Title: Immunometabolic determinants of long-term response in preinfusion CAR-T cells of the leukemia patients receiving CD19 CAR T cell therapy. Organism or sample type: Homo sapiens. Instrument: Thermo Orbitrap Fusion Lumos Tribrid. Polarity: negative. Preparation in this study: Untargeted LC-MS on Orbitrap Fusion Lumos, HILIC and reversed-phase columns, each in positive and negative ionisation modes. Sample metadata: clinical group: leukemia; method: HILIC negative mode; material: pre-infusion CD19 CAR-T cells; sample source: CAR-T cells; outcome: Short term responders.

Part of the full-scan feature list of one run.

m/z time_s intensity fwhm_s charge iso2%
202.1158 242 3.6e4 12 - -
235.9735 243 5.0e4 57 - -
112.9992 244 3.1e5 13 - -
223.9539 244 4.4e4 42 - -
202.0536 244 8.2e4 7 - -
202.1024 244 7.7e4 19 - -
85.0066 246 3.9e4 9 - -
202.0199 247 4.3e4 7 - -
201.9866 247 3.0e4 31 - -
240.9695 248 2.9e5 46 - -
242.9664 248 1.6e5 47 1 61
117.9287 249 2.4e5 9 - -
249.9773 250 4.4e4 56 - -
202.0379 250 6.7e4 7 - -
161.9357 250 3.6e4 58 - -
150.0018 250 3.4e4 100 - -
222.1576 250 3.1e4 95 - -
118.9182 251 1.7e5 7 - -
432.9536 251 8.4e4 65 - -
341.9660 252 1.5e5 30 1 -
268.9631 252 3.3e4 39 - -
121.0295 253 3.2e5 6 - -
115.0400 253 3.1e5 17 - -
202.0897 254 3.3e5 11 - -
136.0283 254 3.0e4 12 - -
259.1186 255 3.5e4 126 - -
202.4757 255 6.6e4 11 - -
112.9903 256 5.0e4 22 - -
94.9806 256 2.7e5 11 - -
117.9287 256 2.1e5 18 - -
121.0295 257 3.1e5 2 - -
298.9429 257 3.9e4 9 - -
285.2070 257 3.1e4 101 - -
118.9182 257 2.8e5 11 - -
213.1131 257 3.6e4 107 - -
144.0454 258 7.5e4 42 - -
291.9696 258 3.3e4 33 - -
475.9655 258 3.3e4 78 - -
149.0456 258 3.3e4 21 - -
433.9550 258 3.1e4 66 - -
166.0145 258 1.5e5 113 - -
121.0295 259 3.4e5 7 - -
202.0610 259 2.0e5 4 - -
177.0205 259 3.0e4 136 - -
722.5143 260 5.7e4 10 - -
746.5152 260 3.4e4 7 - -
89.0244 260 3.2e5 16 - -
85.0066 261 3.9e4 14 - -
790.5614 262 1.5e5 8 - -
723.5181 262 3.0e4 7 - -
237.1088 262 3.0e4 31 - -
202.0995 262 1.4e5 8 - -
201.6856 262 9.6e4 21 - -
116.9343 262 7.0e4 5 - -
351.1116 262 3.2e4 96 - -
309.1708 263 4.5e4 115 - -
202.0612 263 1.8e5 27 - -
791.5649 263 9.2e4 8 - -
793.5351 263 3.6e4 9 - -
231.9782 264 7.8e4 55 - -
202.0436 264 6.9e4 5 - -
82.0298 264 5.8e4 227 - -
202.1055 264 5.3e4 24 - -
129.0558 264 2.4e5 101 - -
299.2590 264 3.5e4 89 - -
202.0931 265 3.0e5 15 - -
178.0510 265 1.1e5 32 - -
242.1033 265 7.4e4 99 - -
764.5455 265 6.7e4 6 1 42
243.1793 265 4.7e4 176 - -
762.5299 265 3.8e4 5 - -
201.0261 266 6.2e4 23 - -
121.0295 267 3.0e5 47 - -
201.6817 267 4.4e4 12 - -
124.9840 268 5.7e4 19 - -
116.9343 268 5.4e4 6 - -
94.9806 268 2.6e5 10 - -
736.5145 268 4.7e4 4 - -
219.9772 268 4.1e4 53 - -
202.4749 269 6.8e4 12 - -
202.0472 269 6.7e4 8 - -
236.9711 270 1.8e5 52 - -
202.0413 270 5.4e4 4 - -
742.5398 270 5.8e4 6 1 -
740.5244 270 4.8e4 5 1 -
237.9504 271 3.7e4 59 - -
243.8992 271 1.1e5 17 - -
245.8946 271 4.1e4 18 - -
85.0066 271 3.6e4 11 - -
714.5086 272 3.9e4 6 - -
202.0465 273 5.4e4 10 - -
243.0062 273 4.9e4 97 - -
116.9344 273 4.4e4 4 - -
202.0364 273 3.3e4 8 - -
243.0620 274 3.1e5 15 - -
202.0567 275 7.6e4 4 - -
154.0986 275 7.3e4 43 - -
178.2922 277 3.0e4 23 - -
202.4758 277 4.4e4 6 - -
708.4458 277 3.0e4 3 - -
357.0550 278 4.9e4 13 - -
244.0653 278 3.5e4 16 - -
306.0578 278 2.8e5 12 - -
112.9992 278 2.7e5 33 - -
339.9272 278 3.6e4 28 - -
225.9266 279 3.5e4 18 - -
279.0388 279 5.9e4 14 - -
248.0399 279 3.7e4 16 - -
197.0431 280 4.0e4 36 - -
307.0612 280 3.2e4 10 - -
220.0085 281 3.5e4 13 - -
92.0254 282 1.7e5 45 - -
202.0899 282 1.8e5 4 - -
136.0283 282 3.6e4 13 - -
248.0800 282 3.3e4 5 - -
425.1235 283 7.5e4 38 - -
217.0342 284 3.2e4 13 - -
761.5820 284 1.5e5 4 1 14
764.5568 284 3.7e4 4 - -
687.5446 284 3.6e4 4 - -
733.5508 285 4.0e4 3 - -
202.0576 286 8.3e4 8 - -
202.0895 287 2.1e5 5 - -
112.9992 288 2.7e5 10 - -
436.2832 288 7.0e4 10 - -
98.0247 288 3.0e5 35 - -
202.4719 288 4.4e4 4 - -
313.9309 290 1.0e5 14 - -
235.9534 290 2.1e5 24 - -
480.3095 290 1.1e5 16 1 -
272.8830 290 7.4e4 19 - -
278.0004 290 5.0e4 17 - -
193.0701 291 7.3e4 18 - -
478.2937 291 6.0e4 11 - -
165.0750 291 5.8e4 17 - -
248.0799 291 4.1e4 7 - -
112.9892 291 3.4e4 17 - -
245.1029 292 4.7e4 36 - -
582.3776 292 1.1e5 3 1 -
302.0548 292 5.8e4 36 - -
508.3403 292 3.7e4 4 - -
464.3145 293 7.0e4 4 - -
580.3621 293 4.5e4 3 - -
452.2784 293 4.5e4 10 - -
554.3464 294 1.6e5 3 1 -
389.2912 295 7.2e4 3 - -
202.0404 295 5.8e4 2 - -
202.1136 295 5.1e4 4 - -
201.9868 295 3.1e4 7 - -
87.0087 296 3.4e5 3 - -
202.0525 298 7.3e4 10 - -
201.6860 298 5.6e4 16 - -
115.0400 298 2.8e5 31 - -
100.0040 299 1.7e5 24 - -
202.0897 300 2.4e5 8 - -
202.0570 300 1.0e5 5 - -
336.8985 300 9.9e4 33 - -
202.0422 300 3.0e4 5 - -
115.0400 302 2.7e5 5 - -
245.8946 302 3.6e4 8 - -
232.9794 302 3.2e4 3 - -
178.9837 303 3.5e4 10 - -
276.9315 303 5.4e4 12 - -
197.9941 303 3.3e4 9 - -
186.9335 303 3.1e4 13 - -
87.0087 304 2.7e5 5 - -
146.9659 304 2.4e5 11 - -
116.9344 304 3.8e4 11 - -
254.9609 305 6.8e4 10 - -
300.9680 305 6.6e4 12 - -
268.9421 305 4.2e4 11 - -
196.9947 305 3.4e5 11 - -
154.9474 305 2.0e5 14 - -
195.8554 305 1.8e5 9 - -
199.8504 305 1.1e5 9 - -
243.8992 305 1.1e5 9 - -
233.9241 305 9.9e4 11 - -
292.9457 305 8.8e4 10 - -
334.9384 305 7.8e4 10 1 -
314.9281 305 7.0e4 11 - -
173.9575 305 7.0e4 12 - -
236.9528 305 5.3e4 11 - -
293.8909 305 4.7e4 10 - -
201.8485 305 4.5e4 8 - -
316.9816 305 4.4e4 11 - -
258.9576 305 4.4e4 11 - -
374.8947 305 4.2e4 8 - -
201.3521 305 3.4e4 23 - -
338.9641 305 3.3e4 10 - -
202.0644 306 3.0e5 19 - -
122.9758 306 2.8e5 62 - -
292.8914 306 2.3e5 10 - -
197.8526 306 2.2e5 9 - -
166.1324 306 1.3e5 8 - -
310.9020 306 1.3e5 11 - -
234.9214 306 7.9e4 11 - -
174.9545 306 6.5e4 10 - -
370.8686 306 6.5e4 9 - -
257.9605 306 5.6e4 10 - -
258.9209 306 5.3e4 14 - -
398.1236 306 5.3e4 26 - -
280.9973 306 5.2e4 10 - -
288.8986 306 3.6e4 18 - -
232.9753 306 1.3e5 12 1 -
214.8797 306 1.3e5 6 - -
156.9908 306 5.8e4 31 - -
276.0658 306 4.0e4 11 - -
187.8611 307 3.1e5 4 - -
189.8580 307 1.8e5 4 - -
225.9266 307 4.3e4 9 - -
140.9863 307 4.1e4 10 - -
195.9061 307 4.0e4 8 - -
186.8643 307 3.9e4 3 - -
213.8796 307 3.4e5 3 - -
172.8305 307 3.4e5 5 1 45
315.8332 307 2.5e5 2 - -
194.9061 307 2.4e5 8 - -
317.8303 307 2.0e5 2 - -
177.9032 307 1.3e5 3 - -
215.8767 307 1.1e5 3 - -
321.9036 307 9.7e4 2 - -
216.8803 307 7.5e4 2 - -
176.8259 307 4.5e4 7 - -
188.8613 307 3.5e4 3 - -
263.8892 308 2.8e5 4 - -
221.8423 308 2.7e5 6 - -
256.8219 308 2.2e5 4 - -
258.8188 308 2.1e5 4 - -
253.8267 308 1.9e5 5 - -
297.8690 308 1.5e5 4 - -
232.8536 308 1.3e5 2 - -
299.8660 308 1.1e5 4 - -
234.8507 308 1.1e5 2 - -
196.8773 308 9.0e4 2 - -
201.6833 308 6.6e4 6 - -
260.8159 308 6.5e4 4 - -
169.8340 308 5.2e4 6 - -
192.9587 308 4.9e4 5 - -
202.0463 308 4.7e4 8 - -
124.9914 308 4.6e4 5 - -
238.9126 308 4.5e4 8 - -
198.9084 308 4.3e4 3 - -
265.8863 308 4.1e4 4 - -
167.8365 308 3.9e4 4 - -
301.8631 308 3.9e4 4 - -
223.8393 308 3.8e4 7 - -
125.9000 308 3.7e4 36 - -
121.9441 308 3.7e4 3 - -
195.9335 308 3.2e4 3 - -
203.0818 308 3.1e4 4 - -
202.0900 309 3.0e5 8 - -
198.9548 309 1.7e5 3 - -
209.9487 309 1.4e5 3 - -
166.0179 309 1.3e5 6 - -
174.9642 309 1.2e5 7 - -
261.8130 309 1.1e5 4 - -
119.9470 309 1.1e5 4 - -
202.0580 309 1.1e5 4 - -
189.8616 309 1.1e5 3 - -
171.8886 309 8.9e4 2 - -
276.9779 309 8.3e4 3 - -
184.9380 309 7.7e4 13 - -
191.8582 309 7.7e4 4 - -
252.9415 309 7.4e4 4 - -
292.0608 309 7.3e4 10 - -
201.6858 309 7.1e4 5 - -
173.8857 309 6.4e4 2 - -
202.4759 309 5.8e4 10 - -
342.0779 309 5.6e4 3 - -
202.1056 309 5.3e4 9 - -
193.8543 309 4.3e4 3 - -
281.0695 309 4.3e4 2 - -
176.9613 309 4.1e4 7 - -
173.9678 309 3.9e4 3 - -
278.9749 309 3.6e4 2 - -
266.9241 309 3.5e4 3 - -
170.0824 309 3.1e4 7 - -
222.9907 309 3.1e4 4 - -
155.8657 309 3.2e5 4 - -
201.8031 309 2.7e5 3 - -
260.0708 309 2.4e5 9 1 -
191.0198 309 2.1e5 4 - -
275.0358 309 1.9e5 4 - -
172.8425 309 1.9e5 3 - -
157.0367 309 1.8e5 3 - -
174.8395 309 1.7e5 3 - -
161.8423 309 1.3e5 5 - -
193.8156 309 1.1e5 3 - -
168.9142 309 1.1e5 4 - -
159.8452 309 1.0e5 4 - -
151.0262 309 8.8e4 4 - -
182.9300 309 8.2e4 3 - -
168.8323 309 8.0e4 5 - -
148.8638 309 7.8e4 4 - -
398.1043 309 7.2e4 3 - -
277.0328 309 6.8e4 4 - -
217.8580 309 6.3e4 2 - -
170.9112 309 6.1e4 3 - -
215.8606 309 5.6e4 3 - -
176.8366 309 5.3e4 3 - -
196.8116 309 5.1e4 3 - -
165.8372 309 5.0e4 5 - -
213.0171 309 4.7e4 4 - -
195.0450 309 4.6e4 6 - -
469.1413 309 4.3e4 4 - -
156.8659 309 4.3e4 4 - -
300.0672 309 4.0e4 4 - -
184.9274 309 3.9e4 3 - -
265.0374 309 3.9e4 2 - -
321.0647 309 3.9e4 4 - -
231.0874 309 3.7e4 27 - -
328.0624 309 3.5e4 3 - -
178.2916 309 3.2e4 9 - -
335.0803 309 3.2e4 5 - -
196.8876 309 3.0e4 4 - -
166.8356 310 2.3e5 4 - -
144.8697 310 2.2e5 4 - -
146.8668 310 2.1e5 4 - -
371.1045 310 1.5e5 4 1 34
163.8397 310 9.3e4 6 - -
108.9020 310 8.7e4 3 - -
96.9221 310 6.6e4 3 - -
202.0495 310 6.4e4 3 - -
157.8628 310 5.3e4 3 - -
242.8798 310 5.3e4 3 - -
154.8688 310 4.7e4 4 - -
110.8991 310 4.6e4 4 - -
442.1419 310 3.9e4 3 - -
134.8654 310 3.4e4 10 - -
219.8551 310 9.4e4 5 - -
221.8521 310 8.5e4 4 - -
132.8679 310 6.3e4 10 - -
223.8489 310 3.4e4 5 - -
158.8468 311 1.1e5 22 - -
315.8335 312 8.7e4 15 - -
317.8305 312 6.0e4 15 - -
330.9191 314 8.6e4 10 - -
258.9210 314 6.7e4 11 - -
276.9316 314 6.4e4 10 - -
312.9085 314 5.2e4 13 - -
332.9161 315 3.7e4 11 - -
202.0898 318 2.1e5 7 - -
87.0088 319 3.4e5 17 - -
166.1325 322 1.7e5 9 - -
116.0100 323 6.9e4 28 - -
202.0486 323 4.2e4 13 - -
91.0302 323 9.7e4 2 - -
177.8601 324 3.2e4 35 - -
202.0606 324 1.6e5 3 - -
180.8597 324 4.4e4 36 - -
128.9993 325 2.3e5 7 - -
130.9963 325 1.5e5 6 - -
225.0260 325 1.0e5 5 - -
223.0289 325 1.0e5 5 - -
227.0231 325 3.7e4 4 - -
303.0503 327 2.5e5 10 - -
305.0473 327 7.6e4 10 - -
599.3213 329 5.6e4 5 1 -
94.9806 330 2.6e5 68 - -
136.9912 330 7.6e4 29 - -
202.0450 331 3.4e4 5 - -
152.1169 332 5.4e4 27 - -
197.0127 333 3.8e4 16 - -
157.0256 333 4.5e4 40 - -
130.0510 334 7.4e4 33 - -
156.0303 334 7.4e4 19 - -
144.0303 334 4.6e4 46 - -
176.0430 334 3.1e4 9 - -
77.0546 334 1.2e5 15 - -
288.7784 334 3.4e4 10 - -
134.0362 335 3.3e4 26 - -
119.0350 336 3.4e5 4 - -
140.9759 336 2.7e5 13 - -
195.9764 336 1.4e5 11 - -
94.9906 336 9.1e4 13 - -
96.9876 336 4.6e4 11 - -
174.0458 336 4.5e4 9 - -
114.0027 336 4.0e4 32 - -
91.9668 336 3.1e4 13 - -
72.9431 336 3.0e5 30 - -
142.9730 336 2.8e5 13 - -
87.9727 336 2.2e5 13 - -
89.9697 336 1.7e5 12 - -
125.9464 336 1.2e5 12 - -
123.9494 336 1.1e5 13 - -
193.9792 336 1.0e5 12 - -
144.9700 336 9.3e4 13 - -
108.9199 336 6.2e4 12 - -
74.0247 336 5.1e4 84 - -
144.9919 336 3.9e4 47 - -
88.0066 336 3.1e4 9 - -
131.0351 337 2.9e5 28 1 -
122.0479 337 6.2e4 15 - -
106.9229 337 5.7e4 12 - -
94.9950 337 5.2e4 34 - -
100.0405 337 3.1e4 26 - -
105.0194 337 1.1e5 16 - -
133.0521 337 8.4e4 16 - -
199.0364 337 7.4e4 33 - -
197.9735 337 6.8e4 12 - -
